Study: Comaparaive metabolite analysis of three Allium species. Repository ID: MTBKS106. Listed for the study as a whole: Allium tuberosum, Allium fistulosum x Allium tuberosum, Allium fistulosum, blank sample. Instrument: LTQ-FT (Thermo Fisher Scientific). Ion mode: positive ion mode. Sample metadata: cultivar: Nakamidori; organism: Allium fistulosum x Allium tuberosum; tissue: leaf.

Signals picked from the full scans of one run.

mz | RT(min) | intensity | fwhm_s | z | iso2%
614.499 | 46.38 | 6.9e4 | 22 | - | -
335.259 | 46.38 | 2.6e4 | 60 | - | -
1434.359 | 46.38 | 1.5e4 | 14 | - | -
790.251 | 46.41 | 2.3e4 | 57 | - | -
596.478 | 46.41 | 2.2e4 | 67 | - | -
1133.712 | 46.41 | 1.8e4 | 24 | - | -
389.117 | 46.44 | 4.5e4 | 19 | - | -
938.555 | 46.44 | 4.0e4 | 33 | - | -
619.438 | 46.44 | 3.4e4 | 12 | - | -
1022.668 | 46.44 | 1.9e4 | 39 | - | -
1132.746 | 46.47 | 9.8e4 | 85 | - | -
376.044 | 46.47 | 6.6e4 | 7 | - | -
938.620 | 46.47 | 4.0e4 | 22 | - | -
687.186 | 46.47 | 2.5e4 | 21 | - | -
488.264 | 46.47 | 1.6e4 | 9 | - | -
854.502 | 46.50 | 2.7e4 | 31 | - | -
691.445 | 46.50 | 2.1e4 | 31 | - | -
1118.693 | 46.53 | 2.5e4 | 62 | 1 | -
937.490 | 46.53 | 2.0e4 | 77 | - | -
776.499 | 46.53 | 1.9e4 | 11 | - | -
595.463 | 46.53 | 1.5e4 | 48 | - | -
1133.750 | 46.56 | 7.3e4 | 78 | - | -
956.567 | 46.56 | 6.7e4 | 92 | - | -
309.998 | 46.56 | 4.2e4 | 190 | - | -
1120.737 | 46.56 | 3.1e4 | 67 | - | -
853.145 | 46.56 | 2.9e4 | 30 | - | -
1021.664 | 46.56 | 2.4e4 | 46 | - | -
716.510 | 46.56 | 1.7e4 | 22 | - | -
311.995 | 46.56 | 1.7e4 | 58 | - | -
674.442 | 46.58 | 8.6e4 | 12 | 1 | -
853.499 | 46.58 | 6.7e4 | 31 | - | -
1132.709 | 46.58 | 2.2e4 | 38 | - | -
949.082 | 46.58 | 2.1e4 | 31 | - | -
394.347 | 46.58 | 2.0e4 | 11 | - | -
783.532 | 46.58 | 1.8e4 | 38 | - | -
654.498 | 46.58 | 1.6e4 | 19 | - | -
1278.716 | 46.61 | 4.2e4 | 43 | - | -
1008.652 | 46.61 | 3.0e4 | 92 | - | -
1094.862 | 46.61 | 3.0e4 | 27 | 1 | -
958.073 | 46.61 | 2.5e4 | 95 | - | -
308.001 | 46.64 | 4.7e4 | 32 | - | -
378.029 | 46.67 | 5.4e4 | 39 | - | -
565.406 | 46.70 | 4.3e4 | 14 | - | -
618.431 | 46.70 | 4.1e4 | 12 | - | -
583.406 | 46.70 | 2.1e4 | 12 | - | -
658.410 | 46.73 | 2.8e4 | 12 | - | -
1022.668 | 46.73 | 1.6e4 | 19 | - | -
537.159 | 46.75 | 2.8e4 | 79 | - | -
853.477 | 46.75 | 2.2e4 | 20 | - | -
1007.648 | 46.78 | 4.7e4 | 108 | - | -
381.036 | 46.78 | 4.6e4 | 14 | - | -
700.458 | 46.78 | 4.3e4 | 12 | - | -
783.593 | 46.78 | 3.6e4 | 54 | - | -
948.579 | 46.78 | 2.0e4 | 12 | - | -
463.126 | 46.81 | 6.2e4 | 17 | 1 | -
389.117 | 46.81 | 4.4e4 | 20 | - | -
391.112 | 46.84 | 7.9e4 | 7 | - | -
382.030 | 46.84 | 3.4e4 | 27 | - | -
464.124 | 46.84 | 2.0e4 | 10 | - | -
681.591 | 46.84 | 1.7e4 | 10 | - | -
389.121 | 46.84 | 1.6e4 | 10 | - | -
812.425 | 46.84 | 1.6e4 | 29 | - | -
976.553 | 46.90 | 1.7e4 | 27 | - | -
1314.626 | 46.90 | 1.6e4 | 17 | - | -
480.284 | 46.90 | 1.5e4 | 24 | - | -
463.125 | 46.93 | 5.7e4 | 7 | - | -
937.551 | 46.93 | 3.6e4 | 15 | - | -
253.086 | 46.93 | 1.7e4 | 15 | - | -
236.185 | 46.98 | 8.7e4 | 9 | - | -
810.379 | 46.98 | 2.9e4 | 10 | - | -
778.233 | 46.98 | 1.8e4 | 34 | - | -
1123.722 | 46.98 | 1.7e4 | 17 | - | -
815.218 | 46.98 | 1.7e4 | 32 | - | -
310.311 | 47.01 | 2.4e4 | 31 | - | -
853.478 | 47.01 | 1.7e4 | 19 | - | -
538.142 | 47.01 | 1.6e4 | 75 | - | -
463.125 | 47.04 | 6.5e4 | 15 | - | -
378.029 | 47.07 | 4.1e4 | 15 | - | -
371.102 | 47.10 | 2.8e4 | 130 | - | -
382.030 | 47.10 | 2.4e4 | 7 | - | -
521.137 | 47.10 | 2.3e4 | 70 | - | -
565.395 | 47.10 | 1.5e4 | 10 | - | -
652.421 | 47.12 | 3.8e4 | 12 | - | -
464.125 | 47.12 | 2.0e4 | 17 | - | -
565.406 | 47.15 | 9.6e4 | 12 | 1 | -
694.469 | 47.15 | 3.3e4 | 10 | - | -
1071.575 | 47.15 | 2.7e4 | 10 | 3 | -
634.410 | 47.15 | 2.5e4 | 10 | - | -
636.436 | 47.15 | 2.1e4 | 30 | - | -
609.313 | 47.15 | 1.8e4 | 41 | - | -
775.509 | 47.21 | 2.2e4 | 14 | - | -
628.209 | 47.21 | 1.9e4 | 32 | - | -
382.030 | 47.24 | 3.1e4 | 45 | - | -
463.125 | 47.29 | 6.0e4 | 11 | 1 | -
810.437 | 47.32 | 3.0e4 | 40 | 2 | -
631.192 | 47.34 | 1.6e4 | 9 | - | -
379.039 | 47.37 | 1.1e5 | 20 | - | -
811.405 | 47.37 | 3.0e4 | 33 | - | -
554.169 | 47.37 | 2.5e4 | 51 | - | -
704.489 | 47.39 | 1.0e5 | 12 | 1 | -
760.580 | 47.39 | 2.1e4 | 11 | - | -
1280.219 | 47.39 | 1.6e4 | 9 | - | -
628.185 | 47.42 | 1.9e4 | 42 | 1 | -
266.233 | 47.42 | 1.6e4 | 12 | - | -
465.135 | 47.44 | 1.5e4 | 73 | - | -
785.581 | 47.47 | 4.0e4 | 76 | - | -
463.125 | 47.49 | 5.8e4 | 9 | - | -
376.043 | 47.52 | 6.0e4 | 4 | - | -
906.552 | 47.52 | 2.6e4 | 9 | 1 | -
714.509 | 47.54 | 2.8e4 | 96 | - | -
569.192 | 47.54 | 1.6e4 | 13 | - | -
782.590 | 47.57 | 8.6e4 | 162 | - | -
298.275 | 47.57 | 4.6e4 | 12 | - | -
782.607 | 47.57 | 3.3e4 | 155 | - | -
464.125 | 47.57 | 2.0e4 | 21 | - | -
609.293 | 47.59 | 9.9e4 | 10 | - | -
594.159 | 47.59 | 1.7e4 | 33 | - | -
636.426 | 47.62 | 4.1e4 | 13 | - | -
541.283 | 47.62 | 3.4e4 | 30 | - | -
389.113 | 47.62 | 3.3e4 | 50 | - | -
554.168 | 47.64 | 2.7e4 | 10 | - | -
601.438 | 47.67 | 3.4e4 | 7 | - | -
280.249 | 47.67 | 2.3e4 | 74 | - | -
537.161 | 47.67 | 2.3e4 | 16 | - | -
540.605 | 47.67 | 2.3e4 | 134 | - | -
718.229 | 47.67 | 1.6e4 | 18 | - | -
463.125 | 47.69 | 6.6e4 | 18 | - | -
635.433 | 47.69 | 4.6e4 | 65 | - | -
716.540 | 47.69 | 3.2e4 | 13 | - | -
717.513 | 47.72 | 2.6e4 | 56 | - | -
782.541 | 47.74 | 9.9e4 | 65 | - | -
466.128 | 47.74 | 2.5e4 | 128 | - | -
981.270 | 47.74 | 2.1e4 | 9 | - | -
783.610 | 47.74 | 2.1e4 | 104 | - | -
628.183 | 47.74 | 1.6e4 | 13 | - | -
617.422 | 47.77 | 6.7e4 | 89 | - | -
621.273 | 47.77 | 4.3e4 | 31 | - | -
864.272 | 47.77 | 1.6e4 | 32 | - | -
379.039 | 47.79 | 1.2e5 | 21 | - | -
308.001 | 47.79 | 4.1e4 | 45 | - | -
784.563 | 47.79 | 3.3e4 | 86 | - | -
636.436 | 47.79 | 2.4e4 | 18 | - | -
1126.692 | 47.79 | 2.1e4 | 29 | - | -
812.423 | 47.79 | 1.8e4 | 29 | - | -
601.448 | 47.79 | 1.8e4 | 39 | - | -
783.594 | 47.82 | 4.8e4 | 113 | - | -
741.529 | 47.82 | 2.2e4 | 138 | - | -
465.123 | 47.82 | 1.9e4 | 12 | - | -
540.940 | 47.82 | 1.8e4 | 25 | - | -
599.401 | 47.82 | 1.7e4 | 79 | - | -
599.412 | 47.84 | 6.7e4 | 85 | 1 | -
1111.133 | 47.84 | 3.2e4 | 12 | - | -
1139.697 | 47.84 | 1.9e4 | 26 | 1 | -
618.425 | 47.86 | 2.8e4 | 66 | - | -
810.453 | 47.86 | 1.6e4 | 34 | - | -
783.560 | 47.89 | 1.0e5 | 166 | - | -
603.434 | 47.89 | 5.8e4 | 39 | - | -
782.501 | 47.89 | 2.4e4 | 79 | - | -
463.125 | 47.91 | 6.4e4 | 13 | 1 | -
249.206 | 47.91 | 2.0e4 | 28 | - | -
716.553 | 47.91 | 1.7e4 | 46 | - | -
628.184 | 47.91 | 1.7e4 | 6 | - | -
601.417 | 47.94 | 1.1e5 | 51 | 1 | 12
811.406 | 47.94 | 3.2e4 | 31 | - | -
687.186 | 47.94 | 1.8e4 | 54 | - | -
600.421 | 47.96 | 2.4e4 | 61 | - | -
686.523 | 47.96 | 2.3e4 | 19 | - | -
465.129 | 47.99 | 9.9e4 | 157 | - | -
740.526 | 47.99 | 4.6e4 | 178 | - | -
583.416 | 47.99 | 4.1e4 | 17 | - | -
1110.630 | 47.99 | 1.9e4 | 42 | - | -
601.437 | 48.01 | 4.5e4 | 10 | - | -
584.420 | 48.01 | 2.8e4 | 9 | - | -
810.939 | 48.01 | 2.7e4 | 36 | - | -
553.264 | 48.01 | 1.6e4 | 13 | - | -
818.418 | 48.01 | 1.6e4 | 10 | - | -
757.531 | 48.03 | 2.3e4 | 26 | - | -
470.358 | 48.06 | 2.1e4 | 32 | - | -
380.038 | 48.06 | 1.9e4 | 14 | - | -
796.553 | 48.08 | 2.2e4 | 36 | - | -
609.293 | 48.11 | 1.1e5 | 20 | - | -
810.903 | 48.11 | 6.6e4 | 197 | - | -
371.102 | 48.11 | 2.5e4 | 15 | - | -
762.495 | 48.11 | 2.3e4 | 42 | - | -
311.995 | 48.13 | 1.9e4 | 15 | - | -
383.258 | 48.15 | 1.9e4 | 10 | - | -
740.461 | 48.18 | 3.0e4 | 15 | - | -
851.256 | 48.18 | 1.8e4 | 25 | - | -
758.590 | 48.18 | 1.5e4 | 98 | - | -
236.185 | 48.20 | 1.1e5 | 10 | - | -
561.380 | 48.20 | 2.3e4 | 12 | - | -
345.283 | 48.20 | 1.6e4 | 53 | - | -
569.192 | 48.20 | 1.6e4 | 35 | - | -
463.126 | 48.23 | 7.1e4 | 16 | - | -
705.423 | 48.23 | 4.2e4 | 13 | - | -
702.201 | 48.23 | 1.8e4 | 38 | - | -
539.139 | 48.23 | 1.5e4 | 35 | - | -
539.148 | 48.25 | 4.8e4 | 407 | - | -
383.259 | 48.25 | 3.1e4 | 9 | - | -
1111.630 | 48.25 | 1.9e4 | 12 | - | -
